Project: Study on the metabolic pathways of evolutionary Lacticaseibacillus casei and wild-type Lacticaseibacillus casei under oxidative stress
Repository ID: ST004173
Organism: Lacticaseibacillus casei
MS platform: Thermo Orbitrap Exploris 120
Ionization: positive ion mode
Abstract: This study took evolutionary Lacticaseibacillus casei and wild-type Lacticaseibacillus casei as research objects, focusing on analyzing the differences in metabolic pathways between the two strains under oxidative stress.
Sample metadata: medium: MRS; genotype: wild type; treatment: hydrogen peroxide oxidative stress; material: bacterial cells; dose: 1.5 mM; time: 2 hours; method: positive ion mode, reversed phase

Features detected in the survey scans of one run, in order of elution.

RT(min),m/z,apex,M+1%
0.65,458.187,2.1e6,-
0.65,207.621,2.0e6,-
0.66,249.108,1.1e7,11
0.66,191.103,5.3e6,-
0.66,377.130,3.2e6,-
0.66,527.913,2.8e6,-
0.66,198.087,2.2e6,-
0.66,414.045,1.9e6,-
0.66,329.157,1.1e7,17
0.66,344.101,5.3e6,-
0.66,251.114,3.5e6,-
0.66,380.677,3.5e6,36
0.66,134.118,3.3e6,-
0.66,332.156,3.0e6,-
0.66,349.135,2.2e6,-
0.66,140.011,2.2e6,-
0.67,255.145,6.4e6,-
0.67,231.097,4.2e6,-
0.67,233.063,3.3e6,-
0.67,234.108,2.9e6,-
0.67,285.167,2.4e6,-
0.67,263.087,5.2e6,-
0.67,277.103,4.3e6,-
0.67,145.061,2.9e6,-
0.67,339.127,2.1e6,-
0.67,206.152,2.1e6,-
0.68,100.076,1.2e7,-
0.68,319.161,1.1e7,-
0.68,272.135,9.6e6,-
0.68,260.197,9.6e6,13
0.68,263.106,8.5e6,-
0.68,232.129,5.3e6,-
0.68,101.060,4.2e6,-
0.68,131.118,3.7e6,-
0.68,74.096,3.5e6,-
0.68,126.066,2.3e6,-
0.68,339.647,2.2e6,-
0.68,298.101,2.0e6,-
0.68,147.113,1.3e7,-
0.68,130.602,1.2e7,-
0.68,400.230,1.2e7,18
0.68,135.084,9.8e6,-
0.68,100.591,9.7e6,-
0.68,269.161,9.3e6,-
0.68,209.092,5.8e6,-
0.68,272.172,5.4e6,-
0.68,373.925,4.0e6,-
0.68,278.135,3.8e6,-
0.68,366.667,2.7e6,-
0.68,254.087,2.6e6,-
0.68,320.109,2.4e6,-
0.68,325.043,2.2e6,-
0.69,436.715,1.4e7,34
0.69,112.051,1.2e7,-
0.69,375.151,1.2e7,-
0.69,275.135,1.1e7,15
0.69,238.618,1.1e7,24
0.69,416.196,1.0e7,63
0.69,212.105,7.7e6,-
0.69,318.130,6.9e6,-
0.69,310.154,6.2e6,-
0.69,464.728,6.1e6,55
0.69,408.234,5.8e6,-
0.69,329.193,5.3e6,-
0.69,306.130,5.0e6,-
0.69,476.229,4.8e6,-
0.69,144.102,4.7e6,-
0.69,498.231,4.7e6,-
0.69,305.146,3.5e6,-
0.69,146.081,3.0e6,-
0.69,216.098,2.9e6,-
0.69,364.135,2.8e6,-
0.69,388.662,2.8e6,67
0.69,195.616,2.4e6,-
0.69,361.208,2.1e6,-
0.69,301.648,1.9e6,-
0.69,438.172,1.9e6,-
0.69,262.103,1.2e7,-
0.69,373.172,1.1e7,30
0.69,363.151,8.6e6,-
0.69,128.071,7.7e6,-
0.69,248.124,7.6e6,-
0.69,333.141,6.4e6,-
0.69,205.118,5.9e6,-
0.69,391.146,5.6e6,-
0.69,404.178,5.4e6,-
0.69,111.055,4.6e6,-
0.69,86.096,4.6e6,-
0.69,410.182,3.5e6,-
0.69,375.223,3.3e6,-
0.69,334.125,3.2e6,-
0.69,143.082,3.2e6,-
0.69,167.093,2.9e6,-
0.69,221.624,2.1e6,-
0.69,234.145,2.0e6,-
0.69,152.105,2.0e6,-
0.69,125.071,1.9e6,-
0.69,217.129,1.5e7,-
0.69,427.709,1.3e7,38
0.69,152.057,1.2e7,-
0.69,288.203,1.1e7,-
0.69,249.145,1.1e7,-
0.69,388.183,1.1e7,22
0.69,144.605,1.1e7,-
0.69,430.193,1.1e7,-
0.69,233.113,1.0e7,-
0.69,195.123,9.2e6,-
0.69,174.118,9.2e6,-
0.69,203.103,9.2e6,-
0.69,317.218,8.6e6,-
0.69,84.081,8.3e6,-
0.69,333.213,8.1e6,-
0.69,129.102,8.0e6,-
0.69,159.113,7.7e6,-
0.69,462.183,7.5e6,-
0.69,306.166,7.4e6,26
0.69,420.172,7.4e6,-
0.69,446.188,7.3e6,-
0.69,257.142,7.1e6,-
0.69,148.097,7.0e6,-
0.69,219.134,7.0e6,-
0.69,356.691,6.9e6,-
0.69,347.229,6.6e6,-
0.69,167.110,6.5e6,-
0.69,188.116,6.5e6,-
0.69,303.203,6.3e6,-
0.69,397.220,6.2e6,-
0.69,406.206,6.1e6,34
0.69,290.135,5.9e6,-
0.69,328.174,5.9e6,-
0.69,343.173,5.8e6,-
0.69,361.172,5.8e6,-
0.69,216.626,5.8e6,-
0.69,352.664,5.7e6,-
0.69,289.151,5.6e6,-
0.69,315.655,5.4e6,-
0.69,260.124,5.3e6,-
0.69,345.224,5.3e6,-
0.69,432.172,5.3e6,-
0.69,102.091,5.2e6,-
0.69,347.156,4.9e6,-
0.69,372.188,4.9e6,-
0.69,544.273,4.8e6,-
0.69,358.172,4.8e6,-
0.69,202.623,4.7e6,-
0.69,486.231,4.7e6,-
0.69,112.087,4.5e6,-
0.69,320.146,4.4e6,-
0.69,374.240,4.2e6,-
0.69,224.128,4.2e6,-
0.69,305.134,4.1e6,-
0.69,331.209,4.1e6,-
0.69,338.183,4.1e6,-
0.69,187.623,3.8e6,-
0.69,274.140,3.8e6,-
0.69,570.300,3.8e6,-
0.69,554.305,3.7e6,-
0.69,560.231,3.7e6,-
0.69,331.234,3.5e6,-
0.69,395.168,3.5e6,-
0.69,342.177,3.5e6,-
0.69,209.126,3.5e6,-
0.69,252.145,3.4e6,-
0.69,304.161,3.3e6,-
0.69,389.239,3.2e6,-
0.69,223.634,3.2e6,-
0.69,188.121,3.1e6,-
0.69,181.108,3.1e6,-
0.69,329.182,3.1e6,-
0.69,403.230,3.1e6,-
0.69,243.146,3.0e6,-
0.69,186.087,3.0e6,-
0.69,238.639,3.0e6,-
0.69,181.126,3.0e6,-
0.69,201.626,3.0e6,-
0.69,356.193,2.9e6,-
0.69,334.677,2.7e6,-
0.69,415.192,2.7e6,-
0.69,231.631,2.7e6,-
0.69,559.253,2.7e6,-
0.69,178.600,2.7e6,-
0.69,682.364,2.7e6,-
0.69,194.631,2.5e6,-
0.69,166.108,2.5e6,-
0.69,271.650,2.5e6,-
0.69,377.166,2.5e6,-
0.69,392.204,2.5e6,-
0.69,495.216,2.5e6,-
0.69,312.167,2.5e6,-
0.69,292.163,2.4e6,-
0.69,209.636,2.3e6,-
0.69,436.240,2.3e6,-
0.69,333.177,2.3e6,-
0.69,400.195,2.2e6,-
0.69,367.170,2.1e6,-
0.69,160.133,2.1e6,-
0.69,273.648,2.1e6,-
0.69,538.219,2.0e6,-
0.69,374.690,2.0e6,-
0.69,359.156,2.0e6,-
0.69,259.140,2.0e6,-
0.69,434.188,2.0e6,-
0.69,519.204,1.9e6,-
0.70,189.123,1.3e7,-
0.70,574.247,1.2e7,23
0.70,247.129,1.2e7,-
0.70,201.087,1.0e7,-
0.70,331.161,9.4e6,50
0.70,162.076,8.7e6,-
0.70,236.150,8.3e6,25
0.70,262.140,8.1e6,-
0.70,230.186,7.3e6,-
0.70,414.197,6.6e6,-
0.70,313.175,6.1e6,35
0.70,275.171,5.9e6,-
0.70,641.336,5.9e6,-
0.70,522.186,5.9e6,-
0.70,246.145,5.8e6,-
0.70,247.140,5.6e6,-
0.70,445.204,5.5e6,-
0.70,174.112,5.2e6,-
0.70,303.166,5.1e6,-
0.70,263.653,5.0e6,-
0.70,501.230,4.9e6,-
0.70,428.262,4.9e6,-
0.70,364.065,4.7e6,-
0.70,451.712,4.6e6,-
0.70,517.225,4.6e6,-
0.70,310.177,4.5e6,-
0.70,471.293,4.5e6,-
0.70,485.308,4.3e6,-
0.70,334.161,3.8e6,-
0.70,558.252,3.7e6,83
0.70,491.757,3.6e6,-
0.70,345.177,3.6e6,-
0.70,542.257,3.4e6,-
0.70,472.202,3.3e6,-
0.70,402.199,3.2e6,-
0.70,490.214,3.1e6,-
0.70,767.405,3.1e6,-
0.70,375.236,2.9e6,-
0.70,383.696,2.8e6,-
0.70,202.629,2.7e6,-
0.70,607.773,2.7e6,-
0.70,375.188,2.6e6,-
0.70,359.172,2.5e6,-
0.70,553.253,2.4e6,-
0.70,402.246,2.4e6,-
0.70,476.198,2.4e6,-
0.70,416.214,2.3e6,-
0.70,429.209,2.3e6,-
0.70,526.262,2.3e6,-
0.70,480.226,2.2e6,-
0.70,227.103,2.2e6,-
0.70,337.160,2.2e6,-
0.70,602.241,2.1e6,-
0.70,412.716,2.1e6,-
0.70,418.193,2.1e6,-
0.70,157.097,2.0e6,-
0.70,360.187,2.0e6,-
0.70,186.124,2.0e6,-
0.70,359.192,2.0e6,-
0.70,335.145,2.0e6,-
0.70,302.135,2.0e6,-
0.70,170.081,1.2e7,-
0.70,385.195,4.8e6,36
0.70,264.661,4.4e6,-
0.70,137.046,4.1e6,-
0.70,689.272,2.5e6,-
0.70,326.182,2.5e6,-
0.70,687.295,2.3e6,-
0.70,521.221,2.3e6,-
0.70,473.715,2.3e6,78
0.70,255.461,2.1e6,-
0.70,163.595,1.9e6,-
0.70,657.295,1.9e6,-
0.71,294.118,3.2e6,-
0.71,171.076,2.8e6,-
0.71,376.182,2.6e6,-
0.71,237.134,2.6e6,-
0.72,470.236,4.3e6,47
0.73,213.123,9.1e6,-
0.74,104.107,1.0e7,-
0.74,106.050,9.0e6,-
0.74,158.092,9.0e6,-
0.74,134.045,6.8e6,-
0.74,304.150,3.7e6,-
0.74,422.250,3.5e6,24
0.74,114.066,3.1e6,-
0.74,337.172,2.9e6,-
0.74,226.155,9.5e6,14
0.74,315.166,8.6e6,14
0.74,166.053,8.5e6,-
0.74,332.967,3.0e6,-
0.74,194.117,2.1e6,-
0.74,414.046,2.1e6,-
0.75,266.123,1.1e7,-
0.75,252.108,3.9e6,-
0.75,342.139,5.1e6,15
0.76,234.097,3.2e6,13
0.76,365.105,3.1e6,-
0.76,426.009,2.7e6,-
0.76,344.134,5.7e6,18
0.76,260.160,4.1e6,15
0.77,230.990,1.1e7,-
0.77,427.017,2.3e6,-
0.77,261.037,2.0e6,-
0.79,124.039,8.1e6,7
0.79,437.973,3.2e6,-
0.80,242.982,6.0e6,-
0.80,287.980,4.6e6,-
0.80,321.172,2.6e6,-
0.81,325.043,3.8e6,12
0.83,89.507,1.4e7,-
0.84,335.977,2.2e6,-
0.84,81.521,2.0e6,-
0.86,233.982,2.7e6,-
0.89,110.020,4.3e6,-
0.89,317.146,2.3e6,19
0.90,172.977,2.9e6,-
0.90,111.020,2.7e6,-
0.90,99.512,2.3e6,-
0.90,98.512,6.9e6,-
0.90,208.616,2.9e6,21
0.91,182.985,4.8e6,-
0.91,141.959,4.6e6,-
0.91,90.507,2.9e6,-
0.91,324.059,1.1e7,9
0.91,158.961,3.5e6,-
0.91,112.051,3.2e6,-
0.92,136.062,1.2e7,6
0.92,110.020,3.1e6,-
0.92,186.956,2.0e6,-
0.92,152.057,9.3e6,6
0.92,244.093,4.5e6,-
0.92,264.108,3.5e6,13
0.93,274.187,2.7e6,-
0.93,375.151,2.4e6,-
0.93,305.134,3.9e6,-
0.93,217.129,3.5e6,-
0.93,248.124,2.6e6,-
0.94,310.113,6.6e6,-
0.94,233.113,6.4e6,-
0.94,203.103,5.2e6,-
0.94,130.097,4.4e6,-
0.94,373.172,3.6e6,41
0.94,363.151,3.3e6,-
0.94,146.092,2.7e6,-
0.94,432.173,2.5e6,-
0.94,260.124,2.4e6,-
0.94,228.098,2.4e6,-
0.94,330.060,1.4e7,11
0.94,210.061,1.3e7,8
0.94,286.151,1.3e7,15
0.94,301.151,1.3e7,13
0.94,231.097,1.1e7,-
0.94,307.033,1.0e7,10
0.94,388.183,9.8e6,20
0.94,245.077,9.8e6,-
0.94,258.109,8.8e6,13
0.94,171.076,8.5e6,-
0.94,274.092,8.3e6,10
0.94,343.161,8.2e6,24
0.94,331.161,7.6e6,-
0.94,420.172,7.5e6,22
0.94,574.247,7.2e6,26
0.94,189.123,7.2e6,-
0.94,430.193,6.7e6,-
0.94,217.082,6.1e6,-
0.94,228.145,5.9e6,-
0.94,446.188,5.7e6,-
0.94,307.083,5.6e6,22
0.94,272.640,5.5e6,24
0.94,230.186,5.5e6,-
0.94,332.076,5.5e6,-
0.94,445.204,5.4e6,-
0.94,176.092,5.3e6,-
0.94,560.231,5.1e6,17
0.94,317.218,4.9e6,-
0.94,556.092,4.9e6,20
0.94,519.205,4.8e6,-
0.94,208.064,4.7e6,-
0.94,200.619,4.5e6,-
0.94,227.066,4.1e6,-
0.94,462.183,4.0e6,-
0.94,275.171,4.0e6,-
0.94,372.188,4.0e6,-
0.94,354.097,3.9e6,-
0.94,347.156,3.9e6,-
0.94,144.066,3.8e6,-
0.94,321.093,3.7e6,-
0.94,333.213,3.5e6,-
0.94,174.113,3.5e6,-
0.94,167.110,3.5e6,-
0.94,291.479,3.4e6,56
0.94,162.076,3.3e6,-
0.94,347.229,3.3e6,-
0.94,144.605,3.2e6,-
0.94,404.177,3.2e6,-
0.94,157.013,3.0e6,-
